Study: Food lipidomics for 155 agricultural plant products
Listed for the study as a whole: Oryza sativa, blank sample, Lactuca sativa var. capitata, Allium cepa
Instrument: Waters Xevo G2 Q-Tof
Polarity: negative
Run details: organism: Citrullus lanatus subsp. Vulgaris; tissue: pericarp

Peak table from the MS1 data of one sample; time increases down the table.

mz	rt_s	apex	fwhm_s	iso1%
124.050	624	2.1e2	3	-
106.042	624	2.9e2	1	-
112.997	624	1.7e2	1	-
691.441	624	1.8e2	4	-
245.897	625	1.8e2	2	-
160.837	625	1.9e2	2	-
180.860	626	1.9e2	2	-
320.716	626	4.9e2	3	-
219.849	627	3.0e2	3	-
243.897	627	4.7e2	2	-
257.826	627	2.0e2	2	-
197.807	627	5.7e2	5	-
121.038	627	1.8e2	3	-
121.041	628	1.8e2	2	-
221.841	628	2.2e2	5	-
134.033	628	2.0e2	3	-
322.722	628	2.9e2	4	-
197.812	628	4.8e2	2	-
134.038	628	2.6e2	3	-
127.049	628	2.0e2	3	-
671.474	629	4.2e2	3	-
100.931	629	3.9e2	3	-
144.880	630	4.5e2	6	-
199.808	630	2.3e2	2	-
243.899	630	1.6e2	4	-
120.058	630	2.3e2	1	-
157.933	630	1.9e2	2	-
693.440	630	2.0e2	2	-
139.006	631	3.7e2	2	-
148.052	631	2.0e2	2	-
669.452	631	2.8e2	2	-
101.935	631	2.3e2	2	-
322.714	631	3.7e2	5	-
179.860	631	2.2e2	3	-
219.846	632	3.8e2	3	-
121.042	632	2.1e2	2	-
130.038	632	5.3e2	2	-
221.845	632	3.8e2	2	-
142.884	632	3.3e2	8	-
123.057	633	2.8e2	2	-
257.818	633	2.3e2	3	-
169.877	634	1.7e2	2	-
320.714	634	4.4e2	1	-
199.806	634	2.2e2	2	-
197.809	635	6.1e2	7	-
671.467	635	5.2e2	2	-
492.104	635	1.9e2	2	-
300.205	635	2.2e2	2	-
121.043	635	1.7e2	2	-
299.200	635	5.5e2	2	-
322.715	636	4.5e2	2	-
124.052	636	2.1e2	3	-
199.804	636	3.4e2	2	-
146.881	636	2.1e2	1	-
195.811	637	4.3e2	3	-
106.035	637	1.7e2	1	-
134.035	637	2.5e2	1	-
137.033	637	3.3e2	1	-
107.023	637	2.7e2	2	-
162.889	637	2.3e2	4	-
199.806	637	3.6e2	4	-
119.944	638	3.1e2	2	-
734.452	638	1.9e2	2	-
148.047	638	2.3e2	4	-
756.445	638	1.7e2	2	-
299.196	638	5.1e2	3	-
320.715	638	3.6e2	3	-
123.056	638	2.3e2	5	-
669.456	638	2.3e2	1	-
106.040	639	3.8e2	2	-
219.847	639	3.8e2	3	-
257.820	639	2.4e2	2	-
182.837	639	3.6e2	2	-
671.460	639	2.9e2	4	-
136.050	639	2.1e2	1	-
221.842	640	3.7e2	2	-
195.811	640	4.2e2	5	-
187.936	640	3.0e2	2	-
324.713	640	2.5e2	2	-
139.008	640	2.4e2	2	-
197.809	640	4.2e2	3	-
159.984	640	2.0e2	3	-
320.716	641	3.1e2	2	-
142.883	641	3.2e2	4	-
134.033	641	2.1e2	4	-
144.881	641	3.9e2	2	-
695.462	641	2.8e2	1	-
182.834	641	1.7e2	2	-
106.043	641	1.7e2	3	-
257.815	641	2.4e2	3	-
318.718	642	1.8e2	2	-
299.200	642	5.1e2	3	-
148.051	642	2.4e2	3	-
693.449	642	2.0e2	2	-
123.059	642	2.3e2	5	-
219.849	642	2.1e2	2	-
322.714	643	4.0e2	3	-
144.885	643	2.7e2	2	-
121.037	643	1.8e2	5	-
139.005	643	3.3e2	2	-
134.037	644	2.4e2	4	-
106.041	644	2.1e2	2	-
377.263	644	2.6e2	1	-
322.718	644	4.7e2	2	-
320.722	644	2.7e2	2	-
146.965	645	5.8e2	3	-
100.931	645	5.6e2	2	-
199.804	645	4.0e2	3	-
257.818	645	2.8e2	4	-
432.628	645	1.9e2	2	-
195.813	645	5.0e2	1	-
243.900	645	4.4e2	2	-
187.939	645	2.2e2	1	-
756.430	645	1.8e2	2	-
124.046	646	1.9e2	3	-
695.459	646	2.2e2	4	-
259.820	646	1.9e2	2	-
698.488	647	1.9e2	2	-
150.069	647	1.8e2	2	-
671.467	647	3.8e2	5	-
124.054	647	1.8e2	2	-
322.715	648	5.1e2	2	-
324.715	648	2.2e2	3	-
197.808	648	6.4e2	7	-
120.056	648	1.6e2	3	-
148.055	648	2.3e2	2	-
485.281	648	1.9e2	2	-
106.042	649	2.7e2	3	-
320.720	649	4.0e2	4	-
693.449	649	2.7e2	1	-
121.039	650	2.2e2	2	-
261.891	650	2.0e2	2	-
221.844	650	2.7e2	3	-
299.203	650	5.3e2	1	-
219.843	650	3.1e2	2	-
322.720	650	3.3e2	3	-
107.025	650	1.8e2	6	-
137.036	651	1.7e2	2	-
255.823	651	2.8e2	3	-
127.052	651	2.4e2	1	-
144.881	651	3.6e2	12	-
299.863	652	2.6e2	1	-
146.964	652	5.2e2	3	-
257.825	652	2.7e2	3	-
322.711	653	3.7e2	2	-
134.036	653	3.0e2	1	-
324.711	653	3.0e2	3	-
107.022	653	1.8e2	2	-
138.020	654	2.3e2	2	-
110.042	654	1.9e2	2	-
121.036	654	2.2e2	4	-
199.804	654	3.2e2	2	-
107.027	654	2.1e2	3	-
219.844	655	3.7e2	4	-
142.886	655	2.2e2	2	-
162.895	656	1.7e2	2	-
485.280	656	2.5e2	2	-
695.473	657	2.8e2	3	-
322.718	657	4.3e2	2	-
195.810	657	4.3e2	8	-
320.714	657	3.4e2	5	-
344.179	657	2.4e2	2	-
697.491	657	2.0e2	3	-
130.040	657	1.8e2	3	-
120.058	657	1.7e2	2	-
699.482	658	2.6e2	2	-
320.720	658	3.5e2	3	-
100.931	658	5.2e2	2	-
199.803	658	3.2e2	2	-
243.901	659	2.9e2	2	-
221.843	659	2.4e2	4	-
119.949	659	2.1e2	1	-
124.053	659	1.8e2	3	-
146.967	659	5.5e2	4	-
324.710	659	1.8e2	3	-
144.881	660	4.9e2	4	-
180.861	660	1.7e2	3	-
148.048	660	2.4e2	4	-
669.457	660	3.7e2	2	-
106.041	660	2.7e2	2	-
123.057	660	2.6e2	3	-
671.460	661	3.4e2	2	-
124.050	661	2.1e2	2	-
134.034	661	1.9e2	3	-
167.880	661	1.7e2	3	-
199.808	661	3.1e2	2	-
134.897	661	1.8e2	1	-
322.713	662	2.7e2	2	-
240.879	662	2.0e2	2	-
134.044	662	5.1e2	1	-
179.864	662	2.7e2	2	-
669.438	662	3.3e2	2	-
144.875	663	2.3e2	2	-
299.198	663	5.5e2	8	-
318.717	663	1.8e2	2	-
201.960	663	2.2e2	3	-
127.053	663	1.8e2	3	-
204.935	663	1.8e2	2	-
146.960	664	3.9e2	2	-
134.034	664	2.7e2	1	-
